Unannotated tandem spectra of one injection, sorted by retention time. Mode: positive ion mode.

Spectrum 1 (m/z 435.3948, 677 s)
mz:95.086 relInt:25 / mz:109.101 relInt:105 / mz:137.096 relInt:37 / mz:154.123 relInt:999 / mz:171.149 relInt:532 / mz:418.368 relInt:23

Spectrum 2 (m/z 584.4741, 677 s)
mz:83.086 relInt:38 / mz:85.101 relInt:177 / mz:87.044 relInt:49 / mz:89.060 relInt:999 / mz:97.101 relInt:51 / mz:111.117 relInt:31 / mz:117.091 relInt:59 / mz:133.086 relInt:533 / mz:177.112 relInt:172 / mz:221.139 relInt:25 / mz:285.279 relInt:63 / mz:329.305 relInt:34 / mz:371.228 relInt:43 / mz:447.347 relInt:30 / mz:567.447 relInt:78

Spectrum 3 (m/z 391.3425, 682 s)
mz:81.070 relInt:38 / mz:83.086 relInt:36 / mz:85.101 relInt:179 / mz:89.060 relInt:999 / mz:92.123 relInt:22 / mz:93.070 relInt:36 / mz:95.086 relInt:36 / mz:97.101 relInt:25 / mz:99.080 relInt:51 / mz:107.070 relInt:55 / mz:133.086 relInt:314 / mz:149.024 relInt:135 / mz:151.097 relInt:50 / mz:177.113 relInt:42 / mz:195.123 relInt:221 / mz:303.106 relInt:25 / mz:350.260 relInt:136

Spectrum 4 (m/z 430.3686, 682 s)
mz:81.070 relInt:123 / mz:83.086 relInt:41 / mz:91.054 relInt:82 / mz:93.070 relInt:999 / mz:95.086 relInt:93 / mz:97.101 relInt:30 / mz:98.097 relInt:53 / mz:105.070 relInt:72 / mz:107.086 relInt:65 / mz:109.101 relInt:79 / mz:110.097 relInt:150 / mz:119.086 relInt:32 / mz:121.101 relInt:38 / mz:123.117 relInt:38 / mz:133.101 relInt:787 / mz:135.117 relInt:38 / mz:150.128 relInt:121 / mz:151.112 relInt:590 / mz:168.139 relInt:353 / mz:245.227 relInt:50 / mz:263.237 relInt:68 / mz:280.264 relInt:30

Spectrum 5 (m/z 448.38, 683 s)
mz:79.054 relInt:25 / mz:81.070 relInt:57 / mz:84.081 relInt:88 / mz:85.065 relInt:999 / mz:93.070 relInt:53 / mz:95.086 relInt:98 / mz:97.101 relInt:59 / mz:107.086 relInt:167 / mz:108.081 relInt:93 / mz:109.065 relInt:33 / mz:109.102 relInt:50 / mz:121.101 relInt:159 / mz:123.081 relInt:55 / mz:125.096 relInt:84 / mz:131.086 relInt:133 / mz:139.113 relInt:56 / mz:148.112 relInt:182 / mz:149.096 relInt:458 / mz:166.123 relInt:550 / mz:167.107 relInt:172 / mz:282.280 relInt:66 / mz:430.368 relInt:27

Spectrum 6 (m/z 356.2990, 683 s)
mz:81.070 relInt:791 / mz:83.086 relInt:501 / mz:93.070 relInt:193 / mz:95.086 relInt:874 / mz:97.101 relInt:387 / mz:107.086 relInt:197 / mz:109.101 relInt:590 / mz:111.117 relInt:195 / mz:119.086 relInt:180 / mz:121.101 relInt:294 / mz:123.117 relInt:326 / mz:133.101 relInt:283 / mz:135.117 relInt:275 / mz:137.132 relInt:162 / mz:147.117 relInt:260 / mz:161.133 relInt:206 / mz:175.149 relInt:172 / mz:273.258 relInt:657 / mz:291.268 relInt:999 / mz:308.295 relInt:544 / mz:339.272 relInt:241 / mz:356.296 relInt:282

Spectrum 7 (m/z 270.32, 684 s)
mz:85.101 relInt:552 / mz:88.076 relInt:999 / mz:102.092 relInt:906

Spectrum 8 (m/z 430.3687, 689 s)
mz:81.070 relInt:186 / mz:93.070 relInt:999 / mz:95.086 relInt:151 / mz:97.101 relInt:30 / mz:98.096 relInt:68 / mz:105.070 relInt:108 / mz:107.086 relInt:156 / mz:109.102 relInt:119 / mz:110.097 relInt:227 / mz:119.086 relInt:37 / mz:121.101 relInt:79 / mz:123.117 relInt:40 / mz:133.101 relInt:907 / mz:135.117 relInt:38 / mz:149.096 relInt:38 / mz:150.128 relInt:145 / mz:151.112 relInt:564 / mz:166.124 relInt:29 / mz:168.139 relInt:721 / mz:170.155 relInt:29 / mz:263.238 relInt:43 / mz:360.029 relInt:34

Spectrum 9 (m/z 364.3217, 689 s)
mz:81.070 relInt:23 / mz:82.065 relInt:999 / mz:83.049 relInt:249 / mz:89.060 relInt:70 / mz:95.086 relInt:41 / mz:100.076 relInt:497 / mz:151.097 relInt:39 / mz:314.292 relInt:23 / mz:346.254 relInt:54

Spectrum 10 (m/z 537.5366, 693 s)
mz:281.295 relInt:307 / mz:282.279 relInt:999 / mz:299.306 relInt:211 / mz:537.535 relInt:76

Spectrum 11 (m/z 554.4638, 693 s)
mz:83.086 relInt:44 / mz:85.101 relInt:175 / mz:87.044 relInt:30 / mz:89.060 relInt:999 / mz:97.101 relInt:61 / mz:111.117 relInt:42 / mz:117.091 relInt:49 / mz:133.086 relInt:606 / mz:177.113 relInt:188 / mz:221.138 relInt:30 / mz:239.149 relInt:29 / mz:283.175 relInt:22 / mz:299.294 relInt:51 / mz:327.202 relInt:104 / mz:343.322 relInt:36 / mz:447.348 relInt:32 / mz:537.437 relInt:110

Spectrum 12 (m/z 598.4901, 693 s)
mz:83.086 relInt:35 / mz:85.101 relInt:136 / mz:89.060 relInt:999 / mz:97.101 relInt:42 / mz:114.876 relInt:20 / mz:117.091 relInt:49 / mz:133.086 relInt:558 / mz:177.112 relInt:228 / mz:235.869 relInt:20 / mz:255.233 relInt:28 / mz:299.294 relInt:25 / mz:371.230 relInt:38 / mz:447.343 relInt:25 / mz:581.461 relInt:38

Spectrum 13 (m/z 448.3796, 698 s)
mz:81.070 relInt:32 / mz:93.070 relInt:40 / mz:95.086 relInt:51 / mz:109.101 relInt:90 / mz:119.086 relInt:30 / mz:121.102 relInt:36 / mz:137.097 relInt:29 / mz:149.097 relInt:39 / mz:154.123 relInt:416 / mz:166.123 relInt:100 / mz:167.107 relInt:41 / mz:184.133 relInt:65 / mz:186.149 relInt:999 / mz:339.158 relInt:113 / mz:416.354 relInt:81

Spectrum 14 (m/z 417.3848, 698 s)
mz:95.086 relInt:20 / mz:134.097 relInt:38 / mz:153.139 relInt:999 / mz:417.384 relInt:127

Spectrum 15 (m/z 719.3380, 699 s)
mz:91.058 relInt:321 / mz:167.056 relInt:45 / mz:223.064 relInt:144 / mz:224.065 relInt:70 / mz:225.044 relInt:150 / mz:226.044 relInt:62 / mz:237.080 relInt:47 / mz:268.978 relInt:40 / mz:285.010 relInt:263 / mz:286.010 relInt:156 / mz:299.062 relInt:379 / mz:300.062 relInt:241 / mz:355.071 relInt:424 / mz:356.071 relInt:504 / mz:359.030 relInt:93 / mz:360.030 relInt:90 / mz:371.105 relInt:42 / mz:371.164 relInt:999 / mz:372.103 relInt:70 / mz:374.081 relInt:65 / mz:430.090 relInt:70 / mz:719.338 relInt:325

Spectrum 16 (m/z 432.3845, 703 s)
mz:81.070 relInt:85 / mz:83.086 relInt:42 / mz:91.054 relInt:80 / mz:93.070 relInt:999 / mz:95.086 relInt:41 / mz:97.101 relInt:42 / mz:98.097 relInt:92 / mz:105.070 relInt:72 / mz:107.086 relInt:74 / mz:109.101 relInt:52 / mz:110.097 relInt:191 / mz:121.101 relInt:28 / mz:125.096 relInt:27 / mz:133.101 relInt:818 / mz:135.117 relInt:30 / mz:150.128 relInt:129 / mz:151.112 relInt:552 / mz:168.139 relInt:368 / mz:247.242 relInt:40 / mz:265.253 relInt:40 / mz:282.279 relInt:130 / mz:432.378 relInt:111

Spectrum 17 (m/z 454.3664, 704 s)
mz:81.070 relInt:6 / mz:371.164 relInt:62 / mz:372.167 relInt:256 / mz:454.365 relInt:999

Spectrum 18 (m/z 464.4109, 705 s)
mz:81.070 relInt:121 / mz:91.054 relInt:95 / mz:93.070 relInt:999 / mz:95.086 relInt:67 / mz:105.070 relInt:118 / mz:107.086 relInt:93 / mz:109.101 relInt:46 / mz:119.086 relInt:44 / mz:121.101 relInt:27 / mz:125.096 relInt:111 / mz:133.101 relInt:860 / mz:149.133 relInt:26 / mz:151.112 relInt:445 / mz:154.123 relInt:91 / mz:155.126 relInt:30 / mz:168.138 relInt:136 / mz:171.150 relInt:49 / mz:182.154 relInt:825 / mz:200.165 relInt:862 / mz:282.280 relInt:120 / mz:446.403 relInt:98 / mz:447.349 relInt:27

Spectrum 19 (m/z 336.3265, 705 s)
mz:81.070 relInt:788 / mz:83.086 relInt:530 / mz:93.070 relInt:188 / mz:95.086 relInt:836 / mz:97.065 relInt:128 / mz:97.101 relInt:474 / mz:107.086 relInt:177 / mz:109.101 relInt:632 / mz:111.117 relInt:191 / mz:119.086 relInt:141 / mz:121.101 relInt:294 / mz:123.117 relInt:313 / mz:133.101 relInt:187 / mz:135.117 relInt:281 / mz:137.133 relInt:165 / mz:147.117 relInt:136 / mz:149.133 relInt:170 / mz:161.133 relInt:190 / mz:175.149 relInt:143 / mz:301.289 relInt:347 / mz:319.300 relInt:999 / mz:336.326 relInt:267

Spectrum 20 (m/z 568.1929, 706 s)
mz:91.058 relInt:341 / mz:149.045 relInt:80 / mz:167.056 relInt:176 / mz:181.071 relInt:56 / mz:223.064 relInt:296 / mz:225.043 relInt:192 / mz:237.080 relInt:736 / mz:239.096 relInt:60 / mz:268.979 relInt:47 / mz:281.052 relInt:117 / mz:283.030 relInt:63 / mz:285.010 relInt:399 / mz:297.082 relInt:44 / mz:299.062 relInt:999 / mz:344.977 relInt:133 / mz:355.071 relInt:695 / mz:359.030 relInt:148 / mz:371.102 relInt:205 / mz:373.081 relInt:79 / mz:415.038 relInt:112 / mz:447.346 relInt:41 / mz:503.109 relInt:43

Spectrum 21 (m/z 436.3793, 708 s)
mz:81.070 relInt:25 / mz:95.086 relInt:241 / mz:97.101 relInt:84 / mz:112.112 relInt:118 / mz:122.097 relInt:26 / mz:123.081 relInt:47 / mz:140.107 relInt:419 / mz:172.134 relInt:999

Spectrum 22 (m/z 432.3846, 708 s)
mz:81.070 relInt:72 / mz:83.086 relInt:41 / mz:91.054 relInt:80 / mz:93.070 relInt:999 / mz:95.086 relInt:42 / mz:97.101 relInt:40 / mz:98.097 relInt:62 / mz:105.070 relInt:64 / mz:107.086 relInt:60 / mz:109.101 relInt:61 / mz:110.097 relInt:189 / mz:121.101 relInt:28 / mz:125.096 relInt:32 / mz:133.101 relInt:841 / mz:135.117 relInt:30 / mz:149.132 relInt:23 / mz:150.128 relInt:134 / mz:151.112 relInt:628 / mz:168.139 relInt:450 / mz:247.243 relInt:44 / mz:265.253 relInt:47 / mz:282.279 relInt:185

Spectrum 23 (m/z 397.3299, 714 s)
mz:76.966 relInt:8 / mz:154.981 relInt:9 / mz:261.926 relInt:10 / mz:313.112 relInt:10 / mz:379.314 relInt:118 / mz:397.328 relInt:999

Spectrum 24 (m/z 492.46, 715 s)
mz:81.070 relInt:27 / mz:95.086 relInt:38 / mz:210.186 relInt:999 / mz:211.189 relInt:737 / mz:227.212 relInt:181 / mz:228.216 relInt:139 / mz:475.434 relInt:78 / mz:492.462 relInt:129

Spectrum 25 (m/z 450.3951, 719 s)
mz:81.070 relInt:21 / mz:93.070 relInt:20 / mz:95.086 relInt:40 / mz:109.101 relInt:133 / mz:111.117 relInt:22 / mz:119.086 relInt:33 / mz:136.113 relInt:21 / mz:137.096 relInt:48 / mz:154.123 relInt:689 / mz:186.149 relInt:999 / mz:418.368 relInt:35

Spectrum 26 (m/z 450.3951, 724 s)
mz:95.086 relInt:38 / mz:109.101 relInt:116 / mz:119.086 relInt:26 / mz:136.112 relInt:21 / mz:137.096 relInt:39 / mz:154.123 relInt:633 / mz:186.149 relInt:999 / mz:418.367 relInt:23

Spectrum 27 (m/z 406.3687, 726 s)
mz:81.070 relInt:20 / mz:91.054 relInt:179 / mz:93.070 relInt:299 / mz:95.086 relInt:35 / mz:107.086 relInt:20 / mz:109.065 relInt:30 / mz:110.097 relInt:41 / mz:117.070 relInt:31 / mz:119.086 relInt:803 / mz:125.096 relInt:48 / mz:136.112 relInt:999 / mz:138.128 relInt:28 / mz:151.112 relInt:352 / mz:168.139 relInt:462 / mz:256.264 relInt:97 / mz:374.342 relInt:77

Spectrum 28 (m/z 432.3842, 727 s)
mz:81.070 relInt:48 / mz:91.054 relInt:232 / mz:93.070 relInt:413 / mz:95.086 relInt:72 / mz:107.086 relInt:67 / mz:108.081 relInt:20 / mz:109.065 relInt:37 / mz:109.101 relInt:27 / mz:110.097 relInt:48 / mz:117.070 relInt:29 / mz:119.086 relInt:863 / mz:121.101 relInt:32 / mz:123.081 relInt:25 / mz:125.096 relInt:37 / mz:133.102 relInt:36 / mz:136.112 relInt:999 / mz:138.128 relInt:51 / mz:151.112 relInt:359 / mz:168.139 relInt:402 / mz:400.358 relInt:88

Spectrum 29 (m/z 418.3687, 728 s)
mz:81.070 relInt:65 / mz:83.086 relInt:39 / mz:85.065 relInt:24 / mz:91.054 relInt:130 / mz:93.070 relInt:447 / mz:95.086 relInt:164 / mz:97.101 relInt:23 / mz:107.086 relInt:27 / mz:109.101 relInt:118 / mz:110.097 relInt:63 / mz:111.081 relInt:66 / mz:119.086 relInt:311 / mz:121.101 relInt:21 / mz:135.117 relInt:21 / mz:136.112 relInt:270 / mz:137.096 relInt:165 / mz:154.123 relInt:999 / mz:247.243 relInt:23 / mz:265.253 relInt:25 / mz:282.279 relInt:75

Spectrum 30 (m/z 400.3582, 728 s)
mz:91.054 relInt:123 / mz:93.070 relInt:96 / mz:119.086 relInt:999 / mz:136.112 relInt:344 / mz:282.280 relInt:25

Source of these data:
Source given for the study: environmental samples
Instrument: Q Exactive
Setting: coral reef, Moorea
Extract: solid-phase extraction (PPL)
Material: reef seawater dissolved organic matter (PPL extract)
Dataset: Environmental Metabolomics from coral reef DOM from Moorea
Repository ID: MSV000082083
